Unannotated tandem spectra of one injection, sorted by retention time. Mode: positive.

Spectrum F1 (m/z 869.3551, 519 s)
240.9528 : 8; 474.3062 : 8; 493.3250 : 12; 493.6565 : 11; 512.9978 : 7; 699.4850 : 6; 767.7826 : 9; 768.0294 : 11
768.2841 : 14; 768.5396 : 8; 782.2882 : 17; 782.5411 : 13; 793.8162 : 8; 797.0580 : 8; 829.5826 : 10; 829.8416 : 6
830.3311 : 8; 830.5745 : 15; 851.5866 : 13; 851.8296 : 22; 852.0843 : 15; 854.5922 : 40; 854.8456 : 43; 855.0972 : 59
855.3456 : 35; 855.5932 : 24; 855.8494 : 13; 856.0939 : 9; 865.6055 : 10; 866.0998 : 29; 866.3475 : 31; 866.5931 : 18
866.8555 : 13; 867.1107 : 12; 867.3553 : 9; 869.3564 : 100

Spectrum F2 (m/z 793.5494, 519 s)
130.1329 : 8; 409.2607 : 12; 438.2815 : 9; 473.9782 : 9; 474.3160 : 7; 532.3568 : 10; 545.3619 : 8; 583.3921 : 11
583.8893 : 8; 612.4146 : 13; 641.4409 : 8; 699.4842 : 10; 709.7441 : 10; 728.5009 : 9; 767.5249 : 7; 767.7802 : 9
768.5246 : 8; 778.5436 : 7; 779.0436 : 7; 779.2849 : 9; 779.5342 : 14; 781.3395 : 8; 781.5345 : 7; 781.7420 : 7
782.0432 : 26; 782.2925 : 51; 782.5441 : 32; 782.7894 : 15; 789.5361 : 9; 790.0393 : 10; 790.2908 : 8; 790.5256 : 9
790.9575 : 9; 791.3314 : 9; 791.7289 : 7; 793.5474 : 100

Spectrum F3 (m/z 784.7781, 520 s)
767.5281 : 18; 767.7795 : 29; 768.0300 : 25; 768.2806 : 20; 768.5297 : 12; 768.7870 : 5; 769.0348 : 2; 781.3365 : 2
781.5430 : 6; 781.7459 : 3; 781.7858 : 5; 781.9437 : 3; 782.0397 : 59; 782.2921 : 95; 782.4508 : 2; 782.5425 : 100
782.7925 : 67; 783.0434 : 28

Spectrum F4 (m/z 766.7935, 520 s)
102.0996 : 47; 240.9517 : 11; 389.2429 : 10; 409.2624 : 22; 409.7606 : 12; 415.9309 : 11; 435.2837 : 15; 438.7838 : 14
454.9668 : 12; 496.3270 : 13; 525.3470 : 24; 554.3666 : 11; 583.3920 : 24; 612.4085 : 15; 641.9321 : 18; 642.4341 : 11
670.4597 : 17; 670.9637 : 14; 685.4385 : 100; 686.4418 : 34; 699.4756 : 15; 700.4860 : 10; 709.7329 : 14; 724.2538 : 12
738.5131 : 14; 746.5097 : 11; 757.5239 : 14; 764.3166 : 15; 764.5285 : 11; 764.7155 : 12; 764.9133 : 16

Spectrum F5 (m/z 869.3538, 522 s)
409.2620 : 8; 438.2857 : 13; 473.9762 : 9; 570.7139 : 8; 641.4229 : 10; 685.4393 : 8; 699.9844 : 8; 767.5209 : 8
767.7801 : 19; 768.2792 : 9; 782.2869 : 10; 782.7947 : 10; 783.0403 : 8; 793.5510 : 10; 797.0533 : 15; 829.8190 : 13
830.0769 : 12; 830.3268 : 11; 830.5580 : 9; 851.8423 : 13; 852.0778 : 25; 852.5927 : 13; 854.5909 : 17; 854.8433 : 55
855.0922 : 48; 855.3453 : 51; 855.5918 : 28; 865.5842 : 9; 865.8456 : 9; 866.0989 : 17; 866.3417 : 33; 866.6018 : 33
866.8475 : 19; 867.0969 : 12; 867.5662 : 8; 869.3549 : 100

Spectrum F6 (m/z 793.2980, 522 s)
117.0643 : 6; 130.1342 : 6; 313.1933 : 6; 371.2342 : 7; 409.2621 : 6; 438.2827 : 9; 467.3009 : 6; 469.3083 : 7
473.9742 : 8; 493.3292 : 10; 493.6577 : 6; 496.3230 : 6; 513.0012 : 7; 513.3448 : 6; 525.3505 : 7; 612.9124 : 6
641.9381 : 7; 699.4722 : 10; 758.0178 : 7; 767.7799 : 6; 768.0304 : 8; 768.2816 : 11; 778.7837 : 7; 779.0356 : 6
779.2840 : 13; 781.5515 : 6; 782.0363 : 23; 782.2952 : 26; 782.5379 : 18; 782.7902 : 11; 789.5305 : 7; 790.5328 : 8
793.2966 : 100

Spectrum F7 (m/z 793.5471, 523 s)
130.1338 : 9; 186.1035 : 7; 377.2388 : 7; 409.2581 : 13; 435.2851 : 6; 438.2805 : 10; 454.9644 : 9; 474.3106 : 9
496.3231 : 7; 508.0039 : 6; 513.0031 : 6; 525.3481 : 9; 554.3696 : 7; 583.8895 : 10; 641.4343 : 7; 670.4535 : 6
728.5033 : 10; 767.7777 : 9; 768.0280 : 9; 779.2805 : 8; 779.5303 : 6; 781.1382 : 6; 781.7367 : 6; 782.0464 : 27
782.2932 : 48; 782.5357 : 21; 782.7872 : 14; 787.0328 : 6; 790.5443 : 10; 790.7845 : 6; 791.1333 : 7; 791.3168 : 6
791.5321 : 8; 793.5447 : 100

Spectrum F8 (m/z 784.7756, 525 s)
767.5296 : 18; 767.7797 : 29; 768.0297 : 23; 768.2813 : 17; 768.5317 : 11; 768.7835 : 5; 769.0314 : 2; 781.5350 : 7
781.7800 : 6; 781.9340 : 2; 782.0377 : 60; 782.1420 : 3; 782.2885 : 100; 782.5392 : 95; 782.7900 : 63; 783.0411 : 34

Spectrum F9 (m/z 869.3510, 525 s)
493.6607 : 6; 513.0051 : 10; 728.4910 : 8; 767.5273 : 7; 767.7801 : 18; 768.0309 : 13; 768.2843 : 6; 782.0399 : 10
782.2808 : 8; 782.5435 : 13; 782.7900 : 7; 796.7971 : 7; 797.0626 : 7; 808.3057 : 6; 829.8110 : 10; 830.0721 : 10
845.0720 : 5; 851.5782 : 11; 851.8328 : 9; 852.0761 : 11; 852.3369 : 7; 854.5918 : 25; 854.8462 : 37; 855.0937 : 44
855.3422 : 27; 855.5889 : 14; 855.8436 : 9; 856.1032 : 7; 865.5939 : 5; 865.8441 : 11; 866.0979 : 9; 866.3473 : 35
866.5957 : 34; 866.8414 : 15; 867.0944 : 11; 869.3549 : 100

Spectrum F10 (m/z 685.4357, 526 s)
615.5705 : 1; 685.4358 : 100

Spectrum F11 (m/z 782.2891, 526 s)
116.1149 : 3; 409.2605 : 3; 409.7611 : 2; 416.2615 : 2; 435.2827 : 4; 438.2822 : 3; 467.3002 : 3; 473.9777 : 2
474.3119 : 2; 493.3207 : 3; 493.6574 : 2; 496.3259 : 3; 525.3499 : 3; 554.3677 : 2; 583.8948 : 3; 612.4161 : 3
641.4332 : 2; 670.4527 : 2; 729.0037 : 2; 767.5276 : 21; 767.7780 : 36; 768.0260 : 34; 768.2801 : 22; 768.5317 : 12
768.7753 : 6; 778.5370 : 2; 778.7830 : 7; 779.0312 : 7; 779.2855 : 7; 779.5338 : 6; 779.7275 : 3; 779.7864 : 3
779.9213 : 2; 780.1274 : 3; 780.3168 : 2; 782.2863 : 100

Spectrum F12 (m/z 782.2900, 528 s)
116.1172 : 3; 409.2587 : 3; 435.2824 : 3; 438.2805 : 3; 438.7831 : 2; 467.3039 : 2; 473.9786 : 3; 493.3231 : 3
493.6566 : 3; 525.3506 : 3; 554.3623 : 2; 583.3931 : 3; 612.4083 : 2; 621.4152 : 2; 670.4604 : 4; 670.9517 : 2
699.4806 : 3; 699.9825 : 3; 767.5275 : 21; 767.7755 : 35; 768.0289 : 39; 768.2810 : 22; 768.5308 : 12; 768.7809 : 4
778.5210 : 2; 778.7844 : 4; 779.0312 : 7; 779.2796 : 5; 779.5238 : 4; 779.7611 : 2; 779.9177 : 2; 780.0349 : 2
780.1262 : 2; 780.3089 : 2; 782.2895 : 100

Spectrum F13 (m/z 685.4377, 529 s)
685.4377 : 100

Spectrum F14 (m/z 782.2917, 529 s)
116.1159 : 2; 409.2623 : 2; 415.9346 : 3; 416.2720 : 2; 435.2794 : 4; 473.9760 : 3; 474.3175 : 2; 492.6543 : 2
493.3231 : 3; 512.6704 : 2; 513.0092 : 3; 525.3522 : 4; 532.0195 : 2; 554.3707 : 4; 554.8724 : 2; 583.3893 : 3
583.8926 : 2; 612.4105 : 3; 670.4551 : 3; 699.4719 : 2; 699.9833 : 2; 728.5035 : 2; 767.5276 : 22; 767.7793 : 34
768.0308 : 38; 768.2827 : 18; 768.5321 : 9; 768.7784 : 5; 778.5339 : 2; 778.7854 : 6; 779.0377 : 5; 779.2889 : 7
779.5358 : 5; 779.7205 : 2; 779.9230 : 3; 782.2890 : 100

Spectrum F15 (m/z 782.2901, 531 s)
116.1160 : 3; 409.2636 : 3; 409.7616 : 2; 435.2770 : 2; 438.2830 : 3; 473.9793 : 3; 474.3078 : 2; 493.3243 : 4
496.3258 : 2; 512.6696 : 2; 525.3445 : 4; 525.8492 : 2; 532.3543 : 2; 554.3710 : 3; 583.3923 : 2; 612.4133 : 2
641.4347 : 3; 670.4565 : 3; 699.4894 : 2; 757.5206 : 3; 767.5316 : 20; 767.7781 : 33; 768.0291 : 39; 768.2810 : 24
768.5318 : 12; 768.7761 : 4; 778.5289 : 3; 778.7833 : 6; 779.0339 : 9; 779.2874 : 7; 779.5325 : 5; 779.9231 : 3
780.1270 : 4; 780.3198 : 3; 780.7166 : 2; 782.2909 : 100

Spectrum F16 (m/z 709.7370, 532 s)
186.9749 : 8; 409.7606 : 7; 415.9306 : 7; 438.2807 : 5; 467.2965 : 6; 493.3198 : 5; 493.6626 : 11; 516.3391 : 5
525.3473 : 6; 551.3717 : 5; 612.4076 : 5; 641.4377 : 6; 670.9584 : 5; 706.4798 : 7; 706.8188 : 6; 707.1414 : 5
707.5120 : 6; 709.7368 : 100

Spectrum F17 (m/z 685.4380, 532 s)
615.5796 : 1; 685.4374 : 100

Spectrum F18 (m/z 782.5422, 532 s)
380.2342 : 3; 415.9318 : 2; 435.2801 : 3; 438.2822 : 3; 474.3156 : 2; 493.3313 : 2; 496.3244 : 3; 496.8295 : 2
512.6710 : 2; 513.0043 : 3; 525.3490 : 4; 554.3724 : 2; 571.0522 : 2; 583.3890 : 3; 583.8939 : 2; 612.4138 : 3
612.9189 : 2; 641.4259 : 2; 641.9399 : 3; 670.4520 : 3; 670.9577 : 2; 699.9861 : 2; 724.2440 : 2; 767.5264 : 25
767.7808 : 43; 768.0297 : 32; 768.2799 : 27; 768.5333 : 13; 768.7848 : 5; 778.7839 : 3; 779.0364 : 4; 779.2856 : 5
779.5320 : 5; 779.7278 : 2; 780.5192 : 3; 782.5404 : 100

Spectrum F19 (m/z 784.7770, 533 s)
767.5286 : 15; 767.7815 : 22; 768.0311 : 22; 768.2805 : 16; 768.5341 : 7; 768.7834 : 5; 781.5402 : 5; 781.7366 : 2
781.7977 : 3; 782.0408 : 58; 782.2910 : 98; 782.5408 : 100; 782.7922 : 61; 783.0422 : 35

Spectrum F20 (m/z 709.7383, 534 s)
117.0652 : 6; 184.8682 : 5; 186.9760 : 5; 240.9510 : 13; 241.9532 : 5; 438.2790 : 7; 467.3115 : 8; 474.3114 : 5
505.3321 : 5; 554.3672 : 5; 559.5342 : 5; 560.5284 : 5; 583.9052 : 5; 612.4123 : 6; 641.4437 : 6; 679.4571 : 6
706.4897 : 6; 709.7378 : 100

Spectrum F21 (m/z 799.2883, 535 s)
496.3326 : 3; 551.3712 : 2; 554.3630 : 2; 767.5281 : 12; 767.7813 : 19; 768.0332 : 14; 768.2815 : 7; 768.5321 : 7
778.7821 : 3; 779.0267 : 3; 779.2909 : 3; 779.5491 : 2; 781.5357 : 4; 781.9492 : 2; 782.0400 : 37; 782.1400 : 2
782.2921 : 60; 782.5454 : 45; 782.7918 : 43; 783.0421 : 19; 783.2911 : 12; 783.5490 : 3; 786.5443 : 3; 795.5330 : 3
795.8524 : 2; 796.0405 : 3; 796.2937 : 8; 796.5515 : 58; 796.8033 : 100; 797.0543 : 81; 797.1350 : 3; 797.3045 : 56
797.4512 : 2; 797.5513 : 38; 797.6337 : 2; 797.6969 : 2

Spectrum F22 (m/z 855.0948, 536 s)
409.2580 : 7; 532.0228 : 8; 583.8895 : 7; 612.4087 : 7; 767.7814 : 7; 768.0239 : 8; 782.0411 : 11; 782.2877 : 15
782.5361 : 12; 782.7885 : 9; 793.2989 : 7; 793.5490 : 8; 793.7891 : 7; 796.5587 : 15; 796.8046 : 15; 797.0498 : 16
804.5448 : 7; 807.8016 : 13; 808.0580 : 7; 808.3088 : 7; 811.3024 : 7; 815.8129 : 8; 819.3202 : 11; 840.5735 : 8
840.8323 : 13; 841.0764 : 11; 841.3333 : 15; 844.5858 : 7; 851.5773 : 31; 851.8320 : 58; 852.0816 : 54; 852.3336 : 32
852.5855 : 18; 852.8273 : 7; 853.4770 : 9; 855.0919 : 100

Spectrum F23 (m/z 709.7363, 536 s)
90.9476 : 5; 104.9622 : 8; 117.0655 : 6; 158.9412 : 5; 176.0451 : 5; 176.9942 : 5; 240.9509 : 8; 339.0125 : 4
408.2482 : 4; 409.2665 : 7; 438.2769 : 5; 467.8112 : 5; 505.3268 : 6; 554.3695 : 8; 612.4113 : 7; 670.9581 : 4
679.4579 : 5; 707.4685 : 7; 709.7373 : 100

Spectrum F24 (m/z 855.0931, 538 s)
467.3064 : 6; 473.9749 : 7; 493.9943 : 7; 512.6687 : 8; 571.0531 : 6; 670.4494 : 7; 767.5308 : 12; 767.7797 : 12
768.0234 : 7; 768.5260 : 6; 782.0379 : 13; 782.2866 : 6; 782.5434 : 13; 783.0298 : 8; 793.5521 : 10; 794.0389 : 6
796.8004 : 14; 797.0530 : 9; 797.3087 : 12; 797.5429 : 6; 808.0639 : 8; 808.3080 : 12; 815.8198 : 6; 840.5848 : 11
840.8223 : 9; 841.0831 : 13; 841.3232 : 17; 841.8392 : 6; 851.5752 : 18; 851.8297 : 37; 852.0853 : 40; 852.3350 : 35
852.5908 : 19; 852.8455 : 15; 853.5822 : 9; 855.0915 : 100

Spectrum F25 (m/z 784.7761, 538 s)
767.5291 : 15; 767.7794 : 21; 768.0286 : 22; 768.2810 : 17; 768.5312 : 7; 768.7848 : 4; 781.3333 : 2; 781.5355 : 3
781.7819 : 4; 781.9350 : 3; 782.0383 : 54; 782.1333 : 2; 782.2887 : 100; 782.5397 : 89; 782.7900 : 55; 783.0416 : 34

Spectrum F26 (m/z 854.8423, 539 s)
254.9672 : 7; 409.2598 : 7; 435.2818 : 7; 767.7759 : 21; 768.0311 : 15; 768.2777 : 15; 782.0356 : 12; 782.2872 : 19
782.5386 : 19; 782.7894 : 16; 793.2877 : 13; 793.5570 : 16; 796.5486 : 16; 796.8055 : 13; 797.0502 : 18; 797.3028 : 15
808.0568 : 12; 808.3090 : 7; 808.5578 : 9; 811.5590 : 9; 816.0582 : 9; 818.8087 : 14; 819.3138 : 8; 840.5783 : 15
840.8297 : 17; 841.0623 : 14; 841.3271 : 11; 851.5820 : 28; 851.8314 : 64; 852.0820 : 43; 852.3355 : 27; 852.5870 : 19
852.8307 : 12; 853.0774 : 13; 853.3029 : 7; 854.8412 : 100

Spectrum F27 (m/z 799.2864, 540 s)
254.9652 : 3; 409.2579 : 3; 415.9412 : 3; 590.4038 : 3; 767.5287 : 11; 767.7750 : 19; 768.0271 : 18; 768.2818 : 10
768.5313 : 5; 779.0284 : 4; 779.2869 : 3; 781.5325 : 4; 782.0373 : 40; 782.1840 : 3; 782.2887 : 68; 782.5402 : 47
782.7910 : 43; 783.0383 : 24; 783.2888 : 9; 783.5463 : 6; 788.5348 : 3; 795.5452 : 3; 796.0356 : 4; 796.1505 : 3
796.3016 : 6; 796.5469 : 67; 796.7998 : 100; 797.0494 : 96; 797.1227 : 4; 797.1716 : 3; 797.2257 : 4; 797.3019 : 67
797.4137 : 3; 797.5470 : 39; 797.6608 : 4; 797.7344 : 5

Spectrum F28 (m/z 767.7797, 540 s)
102.0990 : 6; 240.9520 : 2; 313.1868 : 2; 396.9139 : 2; 409.2603 : 2; 438.7893 : 2; 454.9614 : 2; 467.3083 : 2
467.8063 : 2; 496.3261 : 2; 513.0149 : 2; 525.3461 : 3; 525.8506 : 2; 554.3738 : 4; 583.3915 : 2; 612.4123 : 2
615.5831 : 2; 641.4390 : 3; 641.9359 : 2; 670.4545 : 2; 685.4372 : 11; 686.4418 : 5; 709.7280 : 2; 709.9857 : 2
710.2390 : 2; 724.2481 : 2; 724.4924 : 3; 724.7504 : 2; 728.4966 : 2; 735.5068 : 2; 753.7172 : 2; 757.5185 : 3
764.5285 : 2; 764.7231 : 2; 767.7793 : 100

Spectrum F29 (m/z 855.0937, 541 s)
415.9297 : 7; 767.5240 : 10; 767.7781 : 12; 768.0333 : 14; 782.0434 : 12; 782.2899 : 10; 782.5401 : 23; 782.7897 : 12
783.0276 : 8; 793.2969 : 10; 793.5416 : 16; 794.0472 : 10; 796.5563 : 13; 796.8004 : 20; 797.0527 : 17; 797.3027 : 15
797.5565 : 7; 797.8006 : 7; 808.0624 : 16; 818.5551 : 7; 819.0543 : 8; 827.1606 : 7; 840.5762 : 7; 840.8302 : 17
841.0840 : 17; 841.3290 : 14; 841.5852 : 9; 851.5857 : 35; 851.8369 : 51; 852.0821 : 43; 852.3353 : 31; 852.5856 : 32
852.8310 : 9; 853.4796 : 10; 853.5552 : 10; 855.0922 : 100

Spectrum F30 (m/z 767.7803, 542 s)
102.0994 : 2; 117.0636 : 3; 409.2628 : 4; 409.7625 : 2; 438.2798 : 2; 454.9722 : 2; 467.3052 : 2; 473.9748 : 3
474.3106 : 2; 496.3240 : 2; 512.6717 : 2; 513.0089 : 2; 525.3450 : 2; 554.3676 : 3; 554.8739 : 2; 615.5798 : 2
641.4404 : 2; 641.9353 : 2; 685.4388 : 9; 686.4340 : 4; 699.4858 : 2; 699.9866 : 2; 709.7389 : 3; 724.2388 : 3
724.4987 : 4; 724.7490 : 2; 735.5031 : 2; 738.5002 : 2; 750.0193 : 2; 764.3215 : 2; 764.5171 : 3; 764.7075 : 2
765.1223 : 3; 765.4255 : 2; 767.7800 : 100

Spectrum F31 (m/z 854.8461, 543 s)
214.9524 : 6; 493.6591 : 6; 641.4503 : 7; 767.5277 : 9; 767.7732 : 12; 768.2744 : 6; 782.0392 : 12; 782.2928 : 9
782.5400 : 25; 793.0413 : 12; 793.5516 : 11; 793.7965 : 12; 796.5593 : 9; 796.8085 : 12; 797.0488 : 17; 797.2992 : 16
797.5428 : 9; 807.8028 : 7; 808.0539 : 9; 808.3052 : 7; 808.5646 : 6; 811.5544 : 13; 811.8181 : 7; 815.5491 : 7
815.8162 : 9; 819.0673 : 10; 840.5820 : 8; 840.8309 : 15; 841.0792 : 8; 851.5847 : 12; 851.8405 : 30; 852.0905 : 50
852.3359 : 42; 852.5815 : 19; 852.8373 : 11; 854.8417 : 100

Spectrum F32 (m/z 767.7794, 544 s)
102.0994 : 5; 214.9523 : 3; 409.2622 : 2; 438.2831 : 2; 473.9789 : 2; 496.3198 : 3; 519.2639 : 2; 525.3495 : 3
570.7108 : 2; 583.3905 : 2; 612.4119 : 2; 612.9133 : 2; 641.4403 : 4; 641.9299 : 2; 685.4303 : 7; 686.4411 : 3
700.4763 : 2; 709.4796 : 3; 709.9933 : 2; 724.0040 : 3; 724.2527 : 3; 724.4948 : 3; 728.9909 : 2; 737.4995 : 2
749.7439 : 2; 750.0156 : 2; 750.7061 : 2; 751.1116 : 3; 755.5092 : 2; 764.5189 : 5; 764.7354 : 2; 765.1152 : 3
765.4293 : 2; 767.7766 : 100

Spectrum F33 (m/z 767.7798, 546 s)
102.0997 : 7; 198.9567 : 3; 200.9288 : 2; 214.9525 : 3; 228.9719 : 4; 254.9677 : 2; 357.8825 : 3; 380.2364 : 3
409.2618 : 6; 438.2826 : 3; 467.3043 : 3; 474.3001 : 4; 493.9917 : 4; 512.6706 : 4; 519.2700 : 3; 545.6994 : 2
590.3983 : 2; 612.4164 : 3; 641.9310 : 4; 685.4421 : 7; 686.4402 : 3; 709.7443 : 5; 710.2281 : 3; 724.0117 : 4
724.7326 : 3; 724.9885 : 3; 728.5061 : 2; 735.2488 : 3; 756.1094 : 2; 758.0261 : 2; 764.3193 : 3; 764.7256 : 5
765.3251 : 4; 765.4290 : 3; 765.5024 : 2; 767.7790 : 100

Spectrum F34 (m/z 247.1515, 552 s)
83.0283 : 3; 107.0323 : 8; 124.0609 : 100; 125.0638 : 4; 148.0636 : 25; 165.0910 : 11; 189.0920 : 2

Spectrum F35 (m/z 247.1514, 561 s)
107.0311 : 9; 120.0566 : 7; 124.0612 : 100; 125.0644 : 8; 148.0635 : 22; 154.0509 : 3; 165.0933 : 10; 189.0960 : 3

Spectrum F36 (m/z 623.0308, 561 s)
125.9653 : 3; 269.9237 : 4; 274.9184 : 4; 287.9373 : 5; 289.9304 : 8; 290.9151 : 5; 291.9244 : 4; 292.9112 : 3
311.9379 : 3; 331.9433 : 12; 333.9390 : 5; 351.9513 : 10; 353.9473 : 6; 373.9547 : 5; 393.9636 : 19; 395.9629 : 4
413.9688 : 13; 415.9668 : 14; 455.9821 : 21; 457.9781 : 5; 475.9884 : 21; 477.9845 : 34; 478.9814 : 4; 540.0037 : 100
541.0052 : 8; 558.0143 : 32; 623.0312 : 76

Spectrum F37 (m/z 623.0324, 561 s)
125.9651 : 3; 245.9223 : 3; 267.9285 : 4; 269.9255 : 5; 274.9203 : 4; 287.9352 : 6; 289.9321 : 8; 290.9157 : 5
291.9266 : 3; 292.9112 : 3; 309.9408 : 5; 311.9370 : 4; 329.9470 : 6; 331.9444 : 13; 333.9406 : 4; 349.9543 : 4
351.9525 : 11; 353.9482 : 4; 354.9329 : 3; 373.9534 : 5; 391.9682 : 3; 393.9634 : 23; 395.9583 : 4; 413.9702 : 15
415.9657 : 12; 455.9826 : 16; 457.9798 : 5; 475.9891 : 23; 477.9850 : 38; 478.9770 : 4; 540.0037 : 100; 541.0048 : 8
558.0153 : 28; 559.0154 : 3; 623.0322 : 69

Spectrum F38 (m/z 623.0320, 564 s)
125.9661 : 5; 287.9355 : 5; 289.9328 : 7; 290.9162 : 4; 291.9273 : 4; 309.9409 : 4; 311.9362 : 5; 329.9490 : 5
331.9442 : 13; 333.9425 : 4; 351.9509 : 9; 353.9456 : 5; 373.9563 : 5; 393.9642 : 20; 395.9571 : 4; 413.9706 : 18
415.9653 : 15; 455.9828 : 20; 457.9805 : 6; 475.9894 : 24; 477.9851 : 42; 478.9782 : 4; 540.0037 : 100; 541.0081 : 10
558.0132 : 31; 623.0308 : 77

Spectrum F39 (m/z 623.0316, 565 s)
125.9665 : 4; 269.9251 : 5; 274.9196 : 5; 287.9352 : 5; 289.9302 : 7; 291.9273 : 4; 309.9402 : 4; 311.9376 : 4
329.9493 : 4; 331.9446 : 11; 333.9407 : 5; 349.9545 : 4; 351.9509 : 9; 353.9458 : 6; 373.9559 : 5; 393.9635 : 26
395.9587 : 5; 413.9700 : 16; 415.9662 : 13; 455.9825 : 20; 457.9800 : 6; 475.9905 : 23; 477.9847 : 39; 540.0040 : 100
541.0063 : 10; 558.0140 : 35; 623.0321 : 79

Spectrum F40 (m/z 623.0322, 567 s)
125.9656 : 4; 204.9556 : 4; 245.9199 : 5; 269.9242 : 5; 287.9346 : 4; 289.9306 : 7; 290.9175 : 4; 291.9250 : 4
311.9362 : 4; 329.9491 : 5; 331.9441 : 13; 333.9399 : 5; 349.9566 : 4; 351.9518 : 9; 353.9467 : 5; 373.9550 : 4
393.9632 : 20; 395.9615 : 5; 413.9702 : 14; 415.9661 : 14; 455.9826 : 19; 457.9783 : 6; 475.9886 : 22; 477.9854 : 39
540.0034 : 100; 541.0071 : 9; 558.0144 : 33; 623.0308 : 77

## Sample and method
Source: Paenibacillus
Acquired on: impact HD
Study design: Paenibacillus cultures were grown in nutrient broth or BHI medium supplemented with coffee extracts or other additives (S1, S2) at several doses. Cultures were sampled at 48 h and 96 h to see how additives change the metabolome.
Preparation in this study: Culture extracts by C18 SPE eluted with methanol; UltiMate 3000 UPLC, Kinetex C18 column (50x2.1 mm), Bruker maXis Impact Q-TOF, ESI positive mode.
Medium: Nutrient Broth
Time: 48 h
Material: bacterial culture extract
Project: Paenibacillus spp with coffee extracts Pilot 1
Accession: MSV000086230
